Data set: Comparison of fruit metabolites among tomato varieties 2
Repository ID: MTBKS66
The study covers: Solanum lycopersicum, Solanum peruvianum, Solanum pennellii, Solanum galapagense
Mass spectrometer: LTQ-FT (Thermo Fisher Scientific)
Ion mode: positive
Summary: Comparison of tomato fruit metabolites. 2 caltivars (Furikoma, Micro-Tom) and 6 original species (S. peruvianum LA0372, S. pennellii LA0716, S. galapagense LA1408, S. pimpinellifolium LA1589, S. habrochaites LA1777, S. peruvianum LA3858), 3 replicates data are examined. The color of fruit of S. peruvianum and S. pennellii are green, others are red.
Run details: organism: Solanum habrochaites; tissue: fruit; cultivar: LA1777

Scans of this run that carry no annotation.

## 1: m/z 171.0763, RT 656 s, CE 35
89.0409 100
162.0516 81
153.1306 30
72.0209 16
139.0222 8
143.0932 6
162.8118 4
124.9153 3

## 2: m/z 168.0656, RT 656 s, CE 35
150.1088 100
109.1266 71
127.0617 35
140.0237 31
126.1077 29
145.0830 28
159.1544 28
94.9643 23
151.0849 22
122.1235 15

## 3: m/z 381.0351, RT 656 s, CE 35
312.9911 100
312.0018 30

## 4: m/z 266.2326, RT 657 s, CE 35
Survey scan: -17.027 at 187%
237.9690 100
202.0509 49
166.0067 7
195.1005 7
238.9783 6
225.0599 5
167.0181 5
249.1180 5
185.1924 5
203.1155 5

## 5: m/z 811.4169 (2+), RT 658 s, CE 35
736.7701 100
680.5563 47
737.4597 36
1165.5519 21
788.4361 20
679.9258 16
666.5311 12
723.1316 12
1164.6548 11
794.0272 9

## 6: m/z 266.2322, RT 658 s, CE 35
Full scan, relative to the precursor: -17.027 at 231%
237.9870 100
201.9698 64
249.0901 18
166.0597 16
250.9376 10
167.1594 10
174.0590 9
248.0609 6
195.1635 5
224.8181 4

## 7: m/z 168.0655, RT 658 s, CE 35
150.1066 100
109.0535 30
151.1245 29
140.1806 29
144.9268 26
124.1518 24
127.1068 12
158.9482 12
154.0771 7
110.0668 4

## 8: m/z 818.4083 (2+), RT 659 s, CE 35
786.5684 100
736.5468 78
777.8265 54
679.9749 50
1164.4823 44
1165.5750 23
801.1614 21
1065.4478 20
778.4506 17
722.3549 16

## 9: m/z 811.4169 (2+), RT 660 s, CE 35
737.0229 100
680.4792 41
1165.5291 19
788.2827 16
666.1642 14
679.8677 12
793.6816 12
736.3420 12
722.7762 10
1164.4543 8

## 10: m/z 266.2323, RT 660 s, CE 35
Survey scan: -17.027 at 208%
237.9867 100
201.9589 59
249.1687 18
248.2121 10
203.1301 7
173.9232 6
221.0083 6
166.1241 6
167.1400 6
239.0362 6

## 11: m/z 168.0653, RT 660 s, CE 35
150.0649 100
151.0282 48
127.0942 32
126.0703 28
140.0475 27
159.0320 26
124.0250 17
155.8880 12
145.1877 12
108.1492 7

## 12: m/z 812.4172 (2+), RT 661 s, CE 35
738.0569 100
737.0257 65
680.4849 38
681.4117 37
789.4200 30
667.4249 16
1166.5166 14
1167.5453 13
1165.5826 12
794.9449 10

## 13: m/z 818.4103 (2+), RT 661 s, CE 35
786.6138 100
736.5141 67
777.9991 52
1164.5769 45
679.9840 43
1065.4316 17
801.1096 14
1165.6859 13
666.0272 13
1221.6273 12

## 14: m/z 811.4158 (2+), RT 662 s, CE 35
736.9110 100
680.2260 43
788.5353 19
680.9750 14
1165.4678 12
722.8207 9
666.1880 9
793.9429 8
1164.4413 7
1222.4490 6

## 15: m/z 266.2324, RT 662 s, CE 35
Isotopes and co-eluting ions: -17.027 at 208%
237.9881 100
201.9700 47
166.0521 15
249.0719 9
248.1348 6
174.0459 6
251.0967 5
223.0924 4
257.3192 4
203.2579 4

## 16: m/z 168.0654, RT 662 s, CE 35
150.0336 100
144.9395 42
150.9471 30
126.0635 25
140.0087 25
109.0399 23
147.9210 22
146.9395 16
122.9990 14
136.0628 13

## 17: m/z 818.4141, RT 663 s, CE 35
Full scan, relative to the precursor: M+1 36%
786.5824 100
777.7652 45
736.2592 38
679.7906 34
736.8620 26
680.4542 25
778.4206 25
801.0118 19
744.6383 13
665.8857 11

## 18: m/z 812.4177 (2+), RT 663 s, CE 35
738.0185 100
737.0269 53
680.5734 42
681.3943 37
789.3500 23
1167.5215 16
795.0621 13
723.9374 12
1166.5697 11
667.4394 9

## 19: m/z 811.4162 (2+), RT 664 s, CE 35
736.9658 100
680.2175 41
788.5086 20
1165.5061 15
680.8393 13
666.2141 13
722.9149 12
1164.5116 6
1066.5454 6
793.6530 6

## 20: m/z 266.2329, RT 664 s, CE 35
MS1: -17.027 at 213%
238.0473 100
202.0775 76
174.0952 17
249.3003 14
166.1096 11
167.0876 10
222.9206 8
248.0453 8
239.1134 7
176.1791 6

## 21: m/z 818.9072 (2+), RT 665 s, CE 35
786.5971 100
736.2382 41
680.4944 36
777.8281 34
736.9517 33
679.8418 29
1164.5066 29
778.5986 28
1165.5135 24
1065.4229 17

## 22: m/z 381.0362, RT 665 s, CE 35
312.9631 100
311.9922 30

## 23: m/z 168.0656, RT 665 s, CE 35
150.0086 100
127.1094 64
126.0793 38
144.9652 35
151.0330 35
109.0879 33
159.0702 32
139.9526 31
121.9744 14
139.0640 10

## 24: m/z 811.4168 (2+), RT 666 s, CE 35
736.7967 100
680.4883 57
737.4779 36
788.4799 24
1165.5701 19
793.7161 13
679.7948 12
666.4711 12
722.8101 10
1066.4899 8

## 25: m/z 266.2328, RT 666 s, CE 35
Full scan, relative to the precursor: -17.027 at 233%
238.0211 100
202.0072 46
166.1736 9
249.0776 9
166.9462 8
248.0799 7
223.1766 6
257.8102 5
174.9624 5
195.2229 4

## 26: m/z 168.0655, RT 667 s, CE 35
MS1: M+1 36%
150.1382 100
159.0301 43
150.9732 29
127.0342 26
126.0459 23
140.1310 22
144.9143 18
129.1181 11
153.9094 6
107.9861 6

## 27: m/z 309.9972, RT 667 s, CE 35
281.9710 100
246.0784 52
267.9643 40
244.0579 27
203.9175 17
201.9567 10
247.1552 7
209.1486 6
177.0669 6
208.0815 5

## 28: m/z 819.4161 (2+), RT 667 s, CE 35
786.9810 100
736.8840 74
778.4374 47
680.2068 44
1165.5159 34
680.9301 17
801.8810 14
1164.5525 13
1066.4285 13
1166.4817 13

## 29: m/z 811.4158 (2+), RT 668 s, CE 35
736.7776 100
680.2612 51
737.4609 31
788.4725 26
1165.5083 22
680.9297 16
793.6364 13
722.7818 13
666.2302 12
1164.4633 8

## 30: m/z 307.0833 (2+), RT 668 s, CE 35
130.0208 100
355.1291 92
298.5440 81
484.1029 61
275.7035 52
242.7028 50
269.5572 34
538.0865 18
409.1183 17
299.2285 12

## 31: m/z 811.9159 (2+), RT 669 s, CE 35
737.4992 100
680.9329 55
736.7919 48
680.1982 31
788.7620 23
1166.5632 18
723.1887 16
667.0215 15
1165.5625 15
794.1718 11

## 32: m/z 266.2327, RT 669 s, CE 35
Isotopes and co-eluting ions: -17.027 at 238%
237.9624 100
202.0147 54
195.1463 12
221.0852 11
167.0894 7
203.0452 6
165.9927 5
225.1291 4
219.9191 4
174.1922 4

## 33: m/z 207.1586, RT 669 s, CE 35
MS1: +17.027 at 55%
151.0855 100
133.0372 46
145.0394 30
89.0805 22
189.1264 8
179.1161 3
161.1563 3

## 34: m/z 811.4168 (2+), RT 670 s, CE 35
736.9289 100
680.2059 38
788.5176 21
680.9333 17
722.9609 15
1165.5020 15
666.2105 12
793.5677 7
1164.5464 7
1066.4359 7

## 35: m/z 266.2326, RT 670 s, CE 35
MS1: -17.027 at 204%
237.9484 100
202.0693 51
248.0041 13
248.9883 11
220.1153 8
166.0536 8
173.9853 7
251.0977 5
178.2042 4
238.9678 4

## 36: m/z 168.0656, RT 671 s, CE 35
150.1527 100
127.0955 67
159.0629 38
145.1861 37
140.1853 31
126.0967 30
151.1546 25
123.9513 19
149.0134 13
97.1218 7

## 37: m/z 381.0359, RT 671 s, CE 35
312.9488 100
311.9370 32

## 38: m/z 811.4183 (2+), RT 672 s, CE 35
736.7756 100
680.4124 70
737.4917 33
788.5130 26
722.9488 21
1165.4968 21
666.2828 14
794.0601 8
1066.5066 8
1164.4688 7

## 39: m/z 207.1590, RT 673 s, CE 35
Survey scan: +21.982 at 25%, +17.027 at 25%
151.0755 100
133.1658 51
145.1614 31
189.1236 11
161.0575 3
197.8642 2
179.0708 2
119.1523 2
147.1311 2

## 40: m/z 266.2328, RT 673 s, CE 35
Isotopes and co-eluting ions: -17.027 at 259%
237.9247 100
202.0556 48
249.1504 14
248.0470 12
174.0801 6
250.9593 6
238.8795 5
166.0091 5
224.9972 4
220.2690 4

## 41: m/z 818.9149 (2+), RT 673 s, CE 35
786.6158 100
680.0620 43
1164.5093 35
736.2849 29
777.7909 29
736.9318 29
1165.5389 19
778.6320 18
801.6876 15
787.4402 15

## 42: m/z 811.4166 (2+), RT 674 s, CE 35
736.8049 100
680.6872 45
737.4880 41
722.9796 24
788.5189 24
1165.4946 22
680.0272 19
666.2431 15
793.9402 10
1222.4918 9

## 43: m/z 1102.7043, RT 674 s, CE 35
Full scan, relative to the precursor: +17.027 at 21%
666.3160 100
665.2544 66
1084.4561 43
1044.3483 38
648.3549 25
647.1884 18
485.2552 16
486.1262 12
607.2843 12
893.3589 11

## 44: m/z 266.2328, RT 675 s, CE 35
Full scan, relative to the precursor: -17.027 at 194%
238.0137 100
202.0532 47
165.9732 11
173.9407 10
225.0976 10
248.0945 8
239.0261 7
195.0236 7
167.1306 6
236.8952 6

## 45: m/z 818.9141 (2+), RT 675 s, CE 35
786.5879 100
736.2932 43
1164.4326 38
679.7767 37
777.7686 36
736.9106 35
680.4841 27
778.6739 24
1165.5594 22
744.5130 20

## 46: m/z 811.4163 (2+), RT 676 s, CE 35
736.7415 100
680.2463 48
737.4902 35
788.5293 22
722.8093 17
1165.5375 16
680.9601 14
666.2546 13
1164.4811 9
1222.4514 8

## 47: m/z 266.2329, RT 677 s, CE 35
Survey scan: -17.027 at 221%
238.0368 100
201.9843 46
166.0137 15
250.9144 12
249.1348 7
138.0286 6
220.9675 6
167.1245 5
239.0924 5
136.0426 4

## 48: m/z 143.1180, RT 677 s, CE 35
125.0294 100
101.9772 12
97.1333 10
115.1240 6
134.1127 2
99.0816 2

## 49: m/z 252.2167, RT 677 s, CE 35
207.1215 100
235.0267 28
243.0289 11
210.8876 11
234.1036 11
208.0903 6
195.1088 5
224.0205 5
229.0441 5
187.9745 4

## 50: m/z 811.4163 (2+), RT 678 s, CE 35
736.7748 100
680.2474 46
737.4883 39
1165.5388 20
788.5021 19
666.3615 16
680.9623 16
722.9670 16
1222.4946 11
794.0629 9

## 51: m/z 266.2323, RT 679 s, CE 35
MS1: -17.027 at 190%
238.0274 100
202.1112 55
248.1861 19
166.1042 11
195.0587 8
167.0644 7
174.0281 6
220.2314 6
249.0606 5
223.1658 5

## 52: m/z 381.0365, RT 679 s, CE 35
312.9353 100
311.9008 31

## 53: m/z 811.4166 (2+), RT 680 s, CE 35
736.8921 100
680.2513 37
788.2809 15
1165.5162 14
680.9586 12
666.1644 10
722.8409 10
1164.5913 9
793.5461 7
1066.4531 6

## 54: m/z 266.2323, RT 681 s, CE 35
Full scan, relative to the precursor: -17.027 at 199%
238.0284 100
202.0114 47
248.1171 14
249.1947 11
173.9756 10
166.1626 9
250.9393 8
167.0988 7
239.0210 5
203.1221 4

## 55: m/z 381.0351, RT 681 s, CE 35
312.9541 100
311.9346 28

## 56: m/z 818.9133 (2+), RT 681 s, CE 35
786.6129 100
736.4635 76
777.7691 36
1164.5387 35
679.7459 34
680.4583 32
778.5405 27
1165.5394 21
787.5672 15
1065.4304 15

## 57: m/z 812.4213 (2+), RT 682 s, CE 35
737.9742 100
737.2104 95
681.4183 54
680.5419 44
789.4496 35
723.9598 17
1167.4709 15
667.5307 15
1166.5210 14
794.5366 13

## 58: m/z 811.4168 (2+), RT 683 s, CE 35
736.7239 100
680.3179 64
737.4767 29
1165.4985 16
788.3185 15
722.8431 15
666.2796 12
793.6467 12
1066.4290 10
1164.4972 8

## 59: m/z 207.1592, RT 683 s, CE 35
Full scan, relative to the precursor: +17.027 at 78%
151.0792 100
133.1620 53
145.0715 33
89.0854 22
160.9766 13
189.1502 10
179.0822 5
101.1148 3
165.0446 2

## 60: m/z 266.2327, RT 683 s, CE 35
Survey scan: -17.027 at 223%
237.9995 100
201.9304 56
248.1202 17
166.0335 9
248.9632 9
239.0304 7
167.1888 7
220.1996 6
174.2205 6
251.0181 6

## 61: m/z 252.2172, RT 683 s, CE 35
207.2327 100
233.9300 28
235.0185 19
151.0110 11
229.1241 9
182.2343 4
211.1980 4
224.2514 4
208.0323 4
147.9454 3

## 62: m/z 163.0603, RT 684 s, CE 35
107.1408 100
145.1566 51
135.1304 19
142.1860 11
117.1060 10
121.0412 9
154.0587 7
101.0587 6
115.1432 6
147.0465 5

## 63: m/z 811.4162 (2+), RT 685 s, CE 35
736.8788 100
680.2308 41
1165.5442 15
722.8261 14
788.2855 13
680.9055 11
666.2089 10
1164.5121 9
1222.4722 8
793.6308 7

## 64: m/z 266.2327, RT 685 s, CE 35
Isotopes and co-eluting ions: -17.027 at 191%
237.9193 100
201.9500 57
248.1316 10
167.1497 10
166.0609 9
174.0169 7
220.1746 7
195.1890 7
251.0223 7
257.2479 6

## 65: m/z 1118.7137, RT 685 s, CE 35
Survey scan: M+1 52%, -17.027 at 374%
736.3380 100
1100.7310 61

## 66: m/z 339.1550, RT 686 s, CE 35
160.0665 100
177.0379 71
322.1005 58
321.0872 5
202.0659 3

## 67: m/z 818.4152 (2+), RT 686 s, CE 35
786.5700 100
736.4893 63
680.0018 48
1164.5391 40
777.7954 35
1065.4532 19
778.4910 17
1165.6587 15
1221.4799 13
665.9866 11

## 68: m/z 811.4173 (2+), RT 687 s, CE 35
736.7519 100
680.2518 49
737.4578 26
788.4876 22
1165.5337 19
722.8511 13
680.9730 12
666.5585 12
793.6945 11
1066.4178 9

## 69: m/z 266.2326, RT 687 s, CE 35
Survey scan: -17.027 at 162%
237.9858 100
202.0131 66
248.1848 18
166.0346 15
249.1460 10
174.0853 10
225.0320 8
203.0611 7
195.1415 7
223.0358 5

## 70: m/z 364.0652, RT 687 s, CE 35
152.0096 100
217.1395 4
134.9884 4

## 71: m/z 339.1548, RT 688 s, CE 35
160.1020 100
177.0791 66
322.1254 57
321.0471 3
202.0802 2
201.1359 2
303.1401 2

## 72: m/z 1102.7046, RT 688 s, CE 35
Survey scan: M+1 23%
666.2427 100
665.2712 81
1044.3573 40
1084.4846 37
647.4199 27
648.3409 26
486.2864 18
485.3440 15
608.3013 10
971.3861 9

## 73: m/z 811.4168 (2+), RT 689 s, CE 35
737.0068 100
680.5832 48
788.5532 23
666.3391 21
722.9666 19
1165.5137 19
736.3170 17
679.8976 14
794.0174 8
1222.4879 8

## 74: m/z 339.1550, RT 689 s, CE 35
160.1404 100
177.1638 65
322.1627 52
321.3207 6
201.1403 3
202.1923 2
304.2154 2

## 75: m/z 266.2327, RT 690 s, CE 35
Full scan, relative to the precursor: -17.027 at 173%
238.0210 100
202.0267 73
248.1542 25
249.1572 18
166.0344 14
167.1063 14
257.0096 14
225.2475 7
257.9032 6
238.9664 6

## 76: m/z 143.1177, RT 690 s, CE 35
125.0359 100
102.1059 16
115.0842 7
71.0958 6
106.9744 3
99.1059 3
133.9921 3

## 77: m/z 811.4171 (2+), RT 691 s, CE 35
736.7599 100
680.4966 43
737.5131 35
788.5159 20
722.9496 18
666.3640 17
1165.5166 15
679.7659 10
793.5779 8
1222.4618 8

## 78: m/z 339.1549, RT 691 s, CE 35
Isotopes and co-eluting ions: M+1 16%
160.1163 100
177.0605 71
322.1572 51
321.3225 5
202.0725 2
303.1648 2
201.2461 2

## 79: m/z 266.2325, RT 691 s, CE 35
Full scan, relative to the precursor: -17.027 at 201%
237.9495 100
202.0930 44
248.0586 26
150.1921 13
166.1638 12
257.0156 12
220.2434 10
230.0413 8
167.0905 7
248.8673 7

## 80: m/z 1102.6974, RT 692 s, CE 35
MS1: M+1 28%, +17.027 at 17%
666.3058 100
665.2112 60
1084.5663 37
1044.4434 28
648.4207 19
647.5613 18
486.4060 15
485.4457 13
892.3141 8
487.2119 8

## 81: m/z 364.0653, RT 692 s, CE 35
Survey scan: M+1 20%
152.0358 100
217.0983 23
135.0976 6
341.6746 5
346.0227 4
328.3900 2
296.2904 2

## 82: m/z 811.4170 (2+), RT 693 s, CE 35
736.7564 100
680.2073 48
788.3087 20
737.5049 19
1165.4791 17
722.7582 13
666.1656 12
680.9189 11
1164.4519 11
794.0309 8

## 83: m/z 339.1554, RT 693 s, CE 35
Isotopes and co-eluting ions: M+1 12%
160.1386 100
177.0702 67
322.0393 56
202.1842 2
292.1147 2

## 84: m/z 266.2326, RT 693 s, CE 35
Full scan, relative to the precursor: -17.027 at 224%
238.0643 100
202.0096 64
247.9959 18
166.0948 15
249.0767 14
167.1049 13
220.0586 13
138.1584 6
173.9820 6
196.0968 6

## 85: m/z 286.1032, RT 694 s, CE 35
123.9895 100
267.9728 3

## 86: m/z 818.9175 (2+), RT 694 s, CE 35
786.5768 100
736.5572 78
778.0147 60
680.0721 57
1164.4952 40
787.4369 20
666.0871 18
801.6255 18
1165.4564 15
994.4168 15

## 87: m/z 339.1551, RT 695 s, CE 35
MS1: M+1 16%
160.0779 100
177.0738 71
322.1315 57
321.1982 3
201.1738 2
202.2120 2
304.1581 2

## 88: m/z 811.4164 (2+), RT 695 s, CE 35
736.9261 100
680.4058 47
788.4979 19
1165.6011 12
666.2567 10
722.8996 10
793.6271 9
1164.7197 8
1222.4556 7
1066.4929 5

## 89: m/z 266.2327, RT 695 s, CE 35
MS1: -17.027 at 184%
237.9121 100
202.0023 52
248.1520 22
203.1010 14
257.2543 13
222.9148 9
167.0856 8
239.0260 8
230.2057 7
166.0640 7

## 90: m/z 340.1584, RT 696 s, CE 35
161.0715 100
323.1232 94
178.1406 73
160.0968 66
177.1584 50
322.2140 13
308.2060 7
202.1992 6
237.2240 4
330.7842 4

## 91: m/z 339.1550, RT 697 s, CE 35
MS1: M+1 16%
160.0992 100
177.0525 69
322.2545 51
202.0947 3

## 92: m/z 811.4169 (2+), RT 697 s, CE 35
736.8055 100
680.3824 69
737.4905 37
1165.5740 20
722.9927 19
788.4405 18
666.2233 16
1164.5793 10
1222.4962 10
728.0978 9

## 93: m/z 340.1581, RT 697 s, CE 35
161.0914 100
323.1146 96
160.0781 70
178.1052 70
177.1104 50
322.1989 10
308.2527 5
202.1936 5
304.1159 4
293.2251 4

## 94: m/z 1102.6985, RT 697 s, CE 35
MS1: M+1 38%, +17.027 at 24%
666.2407 100
665.2384 79
1084.4795 47
648.3724 39
486.2288 25
647.3578 23
1044.4878 21
485.3177 14
892.3958 11
893.3646 10

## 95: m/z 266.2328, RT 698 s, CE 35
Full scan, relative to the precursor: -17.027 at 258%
237.9654 100
202.0255 47
248.2160 17
256.8699 12
174.1333 10
251.1586 8
203.0736 7
220.0905 6
249.2337 5
230.2430 5

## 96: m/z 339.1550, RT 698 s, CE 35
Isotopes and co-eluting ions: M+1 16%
160.1107 100
177.0521 69
322.1656 57
321.2504 4
202.0751 3
201.1614 2

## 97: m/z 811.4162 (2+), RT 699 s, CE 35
736.9115 100
680.2651 36
788.4570 16
1165.4409 13
722.9360 11
666.5265 10
680.9846 9
793.5671 9
1164.4482 6
1222.5183 5

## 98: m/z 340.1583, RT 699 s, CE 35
161.0962 100
323.1357 92
178.1446 81
160.1542 74
177.1079 44
322.3739 13
203.2402 5
304.2033 5
305.2111 3
202.1616 3

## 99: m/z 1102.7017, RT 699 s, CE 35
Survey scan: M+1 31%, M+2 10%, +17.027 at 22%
666.2827 100
665.2095 50
1084.5920 31
1044.5251 26
647.3504 18
648.3590 17
486.2798 17
892.4457 13
485.3008 11
608.2880 9

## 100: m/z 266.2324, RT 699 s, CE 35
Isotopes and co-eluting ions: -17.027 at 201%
237.9268 100
202.0369 57
248.1427 16
144.1020 15
249.0739 14
257.2178 13
174.1003 10
220.0179 9
167.1306 7
250.9713 6
